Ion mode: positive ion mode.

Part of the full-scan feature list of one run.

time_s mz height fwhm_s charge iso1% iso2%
136 480.262 7.6e3 3 2 52 -
136 532.285 6.9e3 2 1 38 -
136 368.218 2.0e4 2 2 41 -
136 229.155 1.6e4 3 - - -
136 270.191 6.5e3 2 - - -
136 185.023 6.5e3 50 - - -
136 387.189 5.9e3 2 - - -
136 257.975 5.6e3 3 - - -
136 318.180 3.1e4 2 - - -
136 373.724 2.8e4 2 2 41 -
136 318.509 1.6e4 2 3 35 -
136 462.227 1.4e4 3 2 43 -
136 364.717 8.7e3 2 - - -
136 392.699 7.6e3 2 - - -
136 312.173 7.0e3 2 - - -
136 502.245 6.0e3 2 - - -
137 330.828 8.2e3 3 - - -
137 495.730 6.3e3 3 2 53 -
137 181.072 6.1e3 2 - - -
137 604.293 5.8e3 3 2 64 -
137 366.189 1.5e4 2 3 62 -
137 366.530 9.0e3 2 - - -
137 340.686 2.5e4 3 2 31 -
137 557.786 7.9e3 1 1 21 -
137 680.360 5.9e3 6 - - -
138 142.977 2.5e4 24 - - -
138 255.945 1.2e4 13 - - -
138 359.657 6.7e3 4 - - -
138 298.098 3.9e4 2 1 13 6
138 136.062 1.5e4 2 - - -
138 239.149 1.2e4 2 - - -
138 365.208 8.1e3 2 - - -
138 230.141 8.1e3 5 - - -
138 320.078 7.0e3 2 - - -
138 232.930 5.6e3 2 - - -
138 543.808 1.1e4 3 2 84 -
138 571.309 8.4e3 2 - - -
138 588.818 7.8e3 1 - - -
138 562.075 7.3e3 2 - - -
138 570.813 7.0e3 2 - - -
138 579.572 6.8e3 2 - - -
138 364.965 6.7e3 4 - - -
138 588.568 5.6e3 3 2 89 -
138 569.068 3.5e4 3 1 19 27
138 566.256 2.7e4 2 2 52 -
138 375.185 1.7e4 2 - - -
138 544.058 1.3e4 2 - - -
138 483.153 1.2e4 2 1 29 -
138 440.876 1.0e4 2 3 72 -
138 347.690 8.4e3 3 - - -
138 439.221 8.1e3 2 - - -
138 364.959 6.6e3 2 2 42 -
138 390.491 6.3e3 2 3 63 -
138 724.736 6.2e3 2 3 125 -
138 232.927 6.0e3 11 - - -
139 758.421 2.2e4 2 3 120 -
139 641.835 2.0e4 2 2 55 -
139 569.825 1.8e4 2 - - -
139 578.809 1.7e4 2 - - -
139 557.757 1.5e4 2 2 56 -
139 578.559 1.2e4 2 2 75 -
139 615.030 1.2e4 2 3 87 -
139 428.562 1.1e4 2 3 40 -
139 463.048 9.1e3 1 - - -
139 546.782 7.2e3 2 2 58 -
139 356.193 7.0e3 2 - - -
139 537.790 2.8e4 2 2 49 -
139 629.360 1.8e4 2 1 28 -
139 490.250 1.2e4 2 - - -
139 551.560 1.0e4 2 - - -
139 551.309 9.2e3 2 2 83 -
139 334.155 8.2e3 1 - - -
139 734.739 6.2e3 2 3 101 -
139 348.176 1.8e4 2 - - -
139 596.983 1.0e4 2 3 140 -
139 346.222 9.7e3 2 - - -
139 423.258 7.7e3 2 2 44 -
139 673.324 7.5e3 2 1 35 -
140 651.342 8.9e3 2 1 33 -
140 448.492 7.8e3 2 - - -
140 289.049 3.5e4 2 - - -
140 142.065 3.3e4 2 - - -
140 243.184 2.2e4 2 2 28 -
140 447.133 1.5e4 2 - - -
140 160.076 1.4e4 2 - - -
140 373.001 9.3e3 3 - - -
140 460.922 8.2e3 2 - - -
140 341.014 7.0e3 2 - - -
140 273.071 6.2e3 2 - - -
140 329.200 6.1e3 2 - - -
140 302.080 5.8e3 2 - - -
140 227.078 3.6e4 3 - - -
140 130.065 2.8e4 2 1 13 -
140 243.044 1.5e4 2 - - -
140 306.039 1.4e4 2 - - -
140 284.071 1.0e4 2 - - -
140 91.054 8.7e3 2 - - -
140 498.065 6.2e3 2 - - -
141 279.089 1.2e4 1 - - -
141 622.078 9.9e3 2 2 96 -
